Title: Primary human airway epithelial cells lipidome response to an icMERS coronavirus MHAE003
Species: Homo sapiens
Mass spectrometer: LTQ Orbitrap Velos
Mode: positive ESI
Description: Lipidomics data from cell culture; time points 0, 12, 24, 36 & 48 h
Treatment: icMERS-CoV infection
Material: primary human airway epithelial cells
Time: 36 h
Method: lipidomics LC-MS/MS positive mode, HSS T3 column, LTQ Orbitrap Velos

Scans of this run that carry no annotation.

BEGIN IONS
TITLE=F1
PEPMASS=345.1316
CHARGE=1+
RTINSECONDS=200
123.1215 4
153.1458 3
197.1364 5
199.1677 5
211.2531 3
213.1335 29
253.2383 3
255.2355 4
263.1093 13
271.1953 100
271.9445 5
285.3470 2
327.3120 2
END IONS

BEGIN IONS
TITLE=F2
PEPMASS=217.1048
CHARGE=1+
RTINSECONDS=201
79.0944 10
95.1036 15
96.8780 22
99.0795 12
123.0843 13
129.0324 6
135.0733 53
138.1799 66
155.0964 80
156.9856 6
171.9248 100
172.8923 9
176.1180 13
185.2080 23
185.8762 7
189.1841 35
END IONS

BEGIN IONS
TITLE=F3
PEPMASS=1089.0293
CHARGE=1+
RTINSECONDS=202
254.1189 9
301.3422 37
303.7572 13
326.3348 23
459.7712 25
472.8963 13
496.4927 10
518.4777 12
595.7898 13
603.0636 55
677.5190 11
832.5917 11
840.8893 24
843.3746 60
846.6655 10
851.8303 29
914.3456 11
920.8386 9
947.9728 11
983.9790 32
990.1080 30
1007.1613 40
1012.2435 11
1059.1666 85
1071.9808 100
1073.6235 52
1079.8901 10
1083.3823 15
END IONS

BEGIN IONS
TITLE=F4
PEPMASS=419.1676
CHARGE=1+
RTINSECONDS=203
195.1297 2
199.2436 6
211.2609 7
212.0176 3
213.2137 28
271.2072 29
285.2801 8
299.2587 3
313.3698 2
327.3174 7
329.3881 4
331.3899 3
337.2991 7
345.2803 100
346.2433 5
361.2632 3
385.4077 6
387.3204 10
402.3708 4
409.8218 3
END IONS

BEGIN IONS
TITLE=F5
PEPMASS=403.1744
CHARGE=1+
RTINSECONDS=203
110.1420 2
113.9246 2
123.0418 16
128.9537 2
137.0574 14
138.0657 3
162.0576 2
165.0518 2
179.0684 3
181.0838 12
183.0628 5
194.0114 2
195.0779 3
195.0988 8
197.0574 7
197.0782 19
199.0366 13
211.0744 3
211.0931 7
212.2567 2
213.0221 9
255.1207 16
271.0944 57
271.1481 3
280.9153 2
329.1348 8
329.1606 9
403.1697 100
END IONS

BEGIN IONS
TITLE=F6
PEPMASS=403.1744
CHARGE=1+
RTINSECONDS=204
137.1011 11
179.0431 4
181.1464 7
183.1516 6
195.1676 5
196.0674 2
197.1161 20
199.1391 10
202.1421 3
207.1770 2
211.1442 17
213.2388 3
255.3148 15
257.2771 2
269.2728 6
271.2241 100
289.1606 2
329.2775 59
330.0585 2
345.4219 3
369.3589 3
371.3445 5
373.3303 6
385.4225 9
386.3171 5
END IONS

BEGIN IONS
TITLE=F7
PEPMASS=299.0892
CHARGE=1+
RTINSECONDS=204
114.1423 5
122.9935 5
141.1277 3
175.8248 3
195.2043 5
199.2570 7
209.2515 5
225.2437 100
226.1928 2
237.8107 4
241.2630 9
268.2754 3
281.3484 41
282.2837 9
END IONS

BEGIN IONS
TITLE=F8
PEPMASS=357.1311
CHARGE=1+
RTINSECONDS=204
114.0995 3
115.0374 3
123.0423 4
135.0001 3
137.0570 7
137.1516 3
140.1437 3
144.9275 9
166.9197 4
181.0837 4
191.0410 5
197.0782 10
199.0363 6
209.0780 16
225.0526 20
253.8246 2
269.1368 5
270.7302 3
283.0959 22
332.9292 3
341.8083 3
353.2264 3
357.1300 100
END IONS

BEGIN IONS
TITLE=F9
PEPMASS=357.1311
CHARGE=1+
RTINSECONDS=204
115.0779 9
123.1318 2
137.0794 4
177.0885 3
182.1999 5
191.1428 3
197.1244 6
198.9973 10
209.1505 38
210.0500 3
211.2430 4
223.2039 9
225.1107 35
227.2555 5
251.2358 4
260.2574 5
265.1544 15
269.2386 19
282.3153 6
283.2309 100
284.0587 11
297.2247 8
300.2173 3
310.1586 4
338.3660 5
339.3313 28
340.3055 9
348.8239 40
END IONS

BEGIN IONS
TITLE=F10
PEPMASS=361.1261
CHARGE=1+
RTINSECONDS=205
153.1440 5
195.2140 2
197.2071 5
199.1750 3
211.1809 2
213.1422 24
214.2325 4
215.1557 2
251.2458 3
255.2817 6
271.3146 11
287.2689 100
288.3494 7
331.2858 6
343.4209 13
END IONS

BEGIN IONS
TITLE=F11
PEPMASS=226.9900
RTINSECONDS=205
141.1295 2
151.1340 19
167.2148 3
169.1557 100
181.1659 8
195.1629 11
209.2563 24
210.1539 5
END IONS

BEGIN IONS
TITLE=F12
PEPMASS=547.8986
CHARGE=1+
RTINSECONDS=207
271.3063 6
342.8351 7
359.2008 6
387.7490 10
393.1670 6
397.3430 12
399.4627 15
401.4001 9
402.2655 10
407.3175 11
460.1093 15
467.1506 6
473.1328 12
484.4779 8
485.4641 7
487.7724 11
489.5332 11
503.4526 9
504.1542 23
514.5106 6
515.4371 7
516.1243 15
527.3325 7
529.5604 30
530.4943 31
531.3373 100
538.4583 8
539.4940 6
END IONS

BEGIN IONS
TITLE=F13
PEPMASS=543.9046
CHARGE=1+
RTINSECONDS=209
191.0779 34
242.9004 14
271.3219 12
359.3284 15
372.1428 12
375.2137 46
376.2130 33
379.2059 17
381.3235 13
393.4165 13
397.2374 52
398.1717 33
415.4119 14
425.1422 15
438.2235 19
446.2673 16
459.0853 11
481.3266 20
483.3954 13
484.1757 12
486.2854 13
499.5860 16
500.3629 16
512.8958 18
525.2394 49
526.2137 79
527.2654 100
535.2980 48
END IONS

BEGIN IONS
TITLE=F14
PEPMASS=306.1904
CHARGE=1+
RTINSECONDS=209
106.0804 7
115.1276 12
120.0885 6
128.9983 2
134.1195 2
136.0985 2
159.1677 14
164.1313 5
169.1119 4
173.2094 8
177.2241 40
181.1488 3
182.1772 3
201.1312 11
217.2655 6
225.2657 5
235.2668 3
243.0677 27
250.2888 6
257.1077 6
261.2576 5
262.1805 7
265.2711 4
278.2979 11
288.2003 100
289.1236 23
297.2670 4
END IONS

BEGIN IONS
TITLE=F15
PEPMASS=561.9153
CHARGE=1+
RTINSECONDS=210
359.3456 3
374.3241 3
380.8710 3
392.2406 5
404.3531 3
407.3962 3
410.2143 5
415.2316 7
442.3023 5
449.2818 6
464.9649 3
473.3842 7
482.4303 4
500.2064 10
502.1797 4
504.7828 8
505.7733 4
517.5421 10
518.4039 10
527.4992 9
528.1634 3
530.0533 100
531.2907 8
543.3977 20
544.2687 67
545.5925 20
548.0727 5
554.0245 7
END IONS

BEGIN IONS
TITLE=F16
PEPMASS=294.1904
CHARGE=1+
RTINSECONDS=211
94.0503 25
102.1204 26
127.9405 28
136.0614 52
140.9649 27
174.1485 100
END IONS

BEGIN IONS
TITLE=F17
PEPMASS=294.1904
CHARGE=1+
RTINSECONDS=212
123.0861 13
130.0525 5
131.0450 6
157.1970 4
160.9650 14
165.1886 17
172.1736 3
173.0457 5
175.1779 10
193.0123 3
202.9202 13
204.1370 6
212.0327 14
220.2681 8
223.2650 7
231.2227 24
233.9369 10
238.2445 26
241.1370 20
248.2869 13
249.2682 10
250.2067 7
252.2358 5
258.2894 19
264.2236 29
275.2566 6
276.3340 100
END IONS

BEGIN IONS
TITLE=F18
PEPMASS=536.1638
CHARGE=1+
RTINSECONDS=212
149.0449 49
167.0555 19
221.0840 10
223.0634 10
225.0425 3
239.0949 6
281.0512 55
299.0618 100
326.9663 3
341.0182 7
344.9763 23
359.0287 16
415.0366 44
503.1071 2
END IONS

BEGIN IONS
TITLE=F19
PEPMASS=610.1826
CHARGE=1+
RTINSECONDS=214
149.0449 16
167.0555 6
221.0842 24
225.0427 3
239.0948 16
281.0511 12
285.0097 27
299.0617 21
344.9759 4
355.0700 100
400.9850 9
415.0365 11
418.9956 9
END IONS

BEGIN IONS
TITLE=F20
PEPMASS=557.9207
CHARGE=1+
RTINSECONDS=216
315.2147 3
321.3499 4
332.2756 4
412.0361 13
413.0179 3
418.2307 10
424.1641 4
425.1696 7
437.4280 5
453.2501 5
460.1676 10
464.1799 4
467.2763 5
469.5721 6
470.5090 3
497.1037 5
508.8035 4
513.5894 17
514.4436 11
522.5187 5
526.0631 100
536.8399 9
539.4354 16
540.3138 25
541.3294 22
544.0516 5
549.4147 9
553.1492 3
END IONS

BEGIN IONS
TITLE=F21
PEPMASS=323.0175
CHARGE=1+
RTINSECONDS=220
86.0976 3
152.0228 3
166.1198 3
167.0841 2
207.2277 5
213.2030 6
220.2305 4
239.2917 12
247.2339 22
248.2272 6
249.9511 4
256.2007 8
258.8997 2
259.7290 5
263.0738 4
268.0140 4
281.2318 5
287.1998 4
304.2735 27
305.2160 100
319.3767 8
END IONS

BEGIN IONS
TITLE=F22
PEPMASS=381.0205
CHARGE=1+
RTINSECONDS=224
179.1825 4
251.2025 3
268.2838 2
291.0663 6
321.1829 3
345.4032 4
363.2522 100
364.1414 31
364.8040 2
372.7931 3
END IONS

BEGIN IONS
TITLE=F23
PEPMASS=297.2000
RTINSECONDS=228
151.0727 6
165.0884 13
195.0988 91
213.1093 3
227.1251 77
245.1357 2
265.1772 4
297.2031 100
END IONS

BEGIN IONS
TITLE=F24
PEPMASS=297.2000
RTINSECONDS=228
195.1407 13
227.1392 100
227.8433 11
265.2716 6
279.2521 5
END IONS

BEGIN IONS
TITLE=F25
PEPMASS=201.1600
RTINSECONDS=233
102.1322 14
103.0385 4
128.1418 4
138.1049 76
168.1346 14
171.1835 100
172.1841 4
183.1539 76
END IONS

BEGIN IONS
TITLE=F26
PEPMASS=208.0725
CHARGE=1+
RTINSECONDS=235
126.1335 100
132.1257 33
166.1744 3
179.1336 4
180.1738 92
181.1584 3
190.1643 17
191.1051 3
END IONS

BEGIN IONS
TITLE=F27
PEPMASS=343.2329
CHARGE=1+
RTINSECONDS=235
123.0417 27
140.1435 15
143.1179 82
151.0726 39
163.0730 17
175.8352 7
181.0832 25
183.0623 30
195.0994 12
211.0940 100
255.1205 45
269.1356 43
278.0182 7
283.1540 10
311.1388 10
312.6953 8
END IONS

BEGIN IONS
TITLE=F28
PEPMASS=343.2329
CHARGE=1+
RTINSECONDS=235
123.1045 3
137.0959 2
138.0608 2
143.1529 100
147.1355 3
155.0097 3
181.1466 2
183.1005 3
195.1320 6
211.1383 26
225.1990 3
235.2947 3
237.2883 2
255.1954 12
267.1118 5
269.2234 26
283.2202 18
285.2727 7
297.3157 2
298.3309 4
311.2242 7
313.3155 9
314.1403 3
325.2385 19
326.2441 13
END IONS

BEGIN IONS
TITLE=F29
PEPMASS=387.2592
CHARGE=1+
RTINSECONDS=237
115.9731 2
123.0418 7
137.0579 3
155.8738 2
171.1492 100
181.0837 12
183.0628 21
195.0990 17
197.0768 3
253.1427 2
255.1203 34
269.7046 2
270.2318 3
313.1637 7
END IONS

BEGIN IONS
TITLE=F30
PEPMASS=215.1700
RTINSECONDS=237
74.0797 76
97.1047 100
111.1461 5
116.0561 20
117.0315 3
121.1624 20
123.1246 56
138.1614 50
140.0560 12
140.9149 4
142.1696 5
147.0767 2
151.1856 2
154.1399 7
156.1611 75
157.1854 21
169.2113 7
173.2217 10
174.1100 2
180.1985 2
181.2047 14
182.2075 26
187.1876 8
196.2054 2
END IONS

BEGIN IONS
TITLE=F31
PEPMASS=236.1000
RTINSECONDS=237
97.0888 64
100.0760 2
114.0914 2
118.0864 2
138.1282 2
146.0813 10
150.0315 7
150.1124 3
153.1387 3
154.1230 2
160.0968 14
177.0549 6
178.0627 100
190.0629 4
218.1168 4
219.1019 90
219.1508 2
END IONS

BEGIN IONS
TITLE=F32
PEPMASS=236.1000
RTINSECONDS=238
146.1782 8
150.1196 2
160.2047 5
178.1820 5
191.1955 3
218.2161 18
219.1623 100
219.7845 9
END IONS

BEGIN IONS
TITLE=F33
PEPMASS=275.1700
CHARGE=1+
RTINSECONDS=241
100.0300 26
123.8787 27
140.0563 29
143.1237 31
194.1258 67
208.0293 31
209.0028 27
212.1356 55
240.1322 100
END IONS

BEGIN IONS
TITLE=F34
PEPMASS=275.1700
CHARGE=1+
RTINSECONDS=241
75.1072 2
138.9047 4
194.8482 2
205.2614 4
205.9843 4
215.9060 2
228.2795 2
230.2659 6
239.2621 8
240.2925 25
245.2942 5
247.2651 3
258.2529 100
259.0335 6
259.8646 4
END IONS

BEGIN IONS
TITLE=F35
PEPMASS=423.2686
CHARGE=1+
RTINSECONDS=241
96.9596 30
142.1363 30
151.0731 100
328.8272 31
378.2821 27
378.2952 27
END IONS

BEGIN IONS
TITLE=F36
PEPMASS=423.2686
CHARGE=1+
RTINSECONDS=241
137.1524 7
138.1449 6
141.1682 7
155.1857 7
166.2159 5
195.1855 7
223.2279 7
253.2631 6
283.3527 10
325.3898 10
326.2759 6
329.3879 8
341.3906 9
342.3627 19
349.2796 7
359.4140 13
360.3349 20
363.4311 16
365.3815 8
379.4183 6
387.3531 7
388.1256 6
388.8796 7
391.2881 43
393.3360 6
405.4582 76
406.3750 19
414.9597 100
END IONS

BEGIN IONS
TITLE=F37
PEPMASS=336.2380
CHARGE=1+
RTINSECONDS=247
115.0946 32
121.1373 12
123.1137 62
141.1293 22
169.1948 9
173.0973 6
177.2082 2
179.2285 3
181.2243 5
201.1271 6
215.2073 16
243.2016 7
251.2746 5
273.2957 10
283.2929 2
291.3473 100
301.2679 12
319.3953 41
END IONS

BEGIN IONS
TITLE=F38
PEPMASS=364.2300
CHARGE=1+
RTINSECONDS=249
97.1100 13
109.0809 11
111.1144 5
115.0558 33
123.0982 29
125.1342 9
137.1558 5
143.0860 6
155.0943 16
157.1586 16
165.1866 10
169.1259 33
172.9512 6
183.1857 7
201.1686 9
213.2551 4
232.2764 6
233.2205 8
251.1713 26
267.1983 17
283.2078 6
290.3217 10
300.3671 6
301.2481 100
319.2813 12
346.3623 72
347.3172 16
355.7957 18
END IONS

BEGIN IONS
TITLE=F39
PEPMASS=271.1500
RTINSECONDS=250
113.0598 2
139.0731 2
156.1385 8
163.0728 66
195.0989 100
197.0786 5
241.1410 3
271.1504 17
END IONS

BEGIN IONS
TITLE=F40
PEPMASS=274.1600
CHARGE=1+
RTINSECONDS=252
239.2144 25
257.1597 100
257.8430 12
END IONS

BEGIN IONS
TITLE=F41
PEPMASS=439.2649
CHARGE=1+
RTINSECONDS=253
99.0561 14
123.9878 17
151.0732 44
155.8679 16
165.0885 22
177.1906 14
181.1999 16
183.1005 24
195.0990 100
239.1269 17
311.1147 35
375.1757 28
381.1972 18
383.1408 47
394.4068 14
395.2511 44
END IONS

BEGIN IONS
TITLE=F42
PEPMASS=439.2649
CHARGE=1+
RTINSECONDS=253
184.9755 2
191.0920 3
239.1698 11
251.3090 5
253.3040 3
281.2604 2
299.3413 5
307.3062 3
325.3693 2
336.3439 3
337.3483 3
351.3863 6
363.4136 12
365.3358 10
369.4425 3
375.3224 100
377.3470 2
379.3333 12
381.4199 15
383.2448 10
394.3726 4
395.4479 15
396.0969 2
407.3293 22
409.3571 32
421.3875 28
422.2811 7
430.5232 6
END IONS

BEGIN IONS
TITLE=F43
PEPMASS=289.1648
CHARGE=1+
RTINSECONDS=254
121.1235 86
147.8678 77
165.0814 79
181.0440 77
197.1713 100
202.1795 95
232.8593 87
271.2080 78
END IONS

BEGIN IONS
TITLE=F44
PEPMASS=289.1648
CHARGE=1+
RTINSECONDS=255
111.0842 4
114.1304 5
148.1781 4
157.1456 17
199.2096 9
211.1781 9
213.1709 4
215.1156 5
245.0511 11
247.2339 7
248.0756 4
252.0096 5
254.3089 15
255.1914 7
257.2953 36
260.0662 6
272.3200 100
END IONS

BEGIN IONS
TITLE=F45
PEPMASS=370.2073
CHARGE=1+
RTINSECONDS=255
89.0861 5
133.1176 7
177.1752 16
221.1810 6
265.2129 21
352.4338 4
353.3294 100
END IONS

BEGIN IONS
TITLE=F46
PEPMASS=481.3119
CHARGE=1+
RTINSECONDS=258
123.1083 4
157.0583 15
181.0918 7
239.2598 3
271.3091 4
295.2990 3
297.2369 2
329.3526 2
335.3726 2
353.3152 5
368.4406 4
369.3614 27
371.4095 2
387.3374 23
393.2263 3
400.4387 2
404.3775 5
405.3192 28
421.3119 2
422.7434 3
423.4442 10
435.7681 2
436.6715 2
449.3583 9
463.4598 24
464.4507 15
472.9450 100
END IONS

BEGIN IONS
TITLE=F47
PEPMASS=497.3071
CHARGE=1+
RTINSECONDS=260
163.0732 3
195.1758 19
209.2262 2
223.2753 2
239.2235 6
253.3073 3
271.2809 45
309.2702 3
351.3987 2
365.3398 3
385.3943 2
401.3958 4
403.3258 3
409.4224 4
421.4196 18
423.4426 5
433.5125 16
437.2395 7
439.4441 16
440.4352 4
461.4100 4
464.3577 2
465.4144 100
466.3848 4
479.5201 17
480.5070 4
488.2908 24
489.0616 8
END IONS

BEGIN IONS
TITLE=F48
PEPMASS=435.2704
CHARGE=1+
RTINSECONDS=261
170.1447 11
181.2357 20
188.0352 15
211.1308 20
253.2839 16
269.2742 13
271.2819 30
293.3033 71
323.0850 61
325.3017 15
329.3936 22
341.4097 28
343.3547 14
354.3907 27
359.2059 19
361.3911 73
371.3632 27
372.2994 28
375.2296 40
390.4100 50
391.4158 12
399.4097 22
403.4034 36
405.3730 17
417.4127 100
418.4199 34
426.3251 19
426.9347 44
END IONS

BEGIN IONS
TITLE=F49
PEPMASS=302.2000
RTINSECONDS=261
137.0953 8
139.1835 7
140.1429 3
165.1757 2
173.1901 6
179.1994 8
183.2197 2
198.1597 2
239.1732 100
243.2910 4
255.3136 5
256.2922 3
285.2327 38
END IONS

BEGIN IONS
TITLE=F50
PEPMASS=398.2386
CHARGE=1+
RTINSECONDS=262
133.1439 15
182.1667 8
187.1992 6
207.2248 6
212.1285 10
221.2771 10
251.2735 7
265.2013 21
266.2184 6
279.3085 10
293.7013 8
295.2660 17
310.3669 15
323.7346 11
329.3575 25
338.3523 39
340.3882 9
345.3075 11
353.2807 78
363.1409 100
365.2473 7
368.1859 7
376.4639 8
379.4445 7
380.3770 69
381.3234 29
389.0939 20
389.8849 10
END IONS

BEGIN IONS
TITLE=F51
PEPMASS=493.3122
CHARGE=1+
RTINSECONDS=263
169.1430 7
187.1984 100
271.1852 12
287.2354 5
311.3210 3
329.3398 4
345.3558 5
352.3016 4
361.2370 4
365.3902 6
373.3324 5
381.4077 6
383.3765 4
399.3534 11
401.2861 4
403.4867 5
417.3809 22
419.3900 17
433.2746 6
435.3359 15
447.4478 4
461.4464 25
462.4233 4
463.5092 5
475.5350 28
476.4113 6
481.7504 16
484.8970 11
END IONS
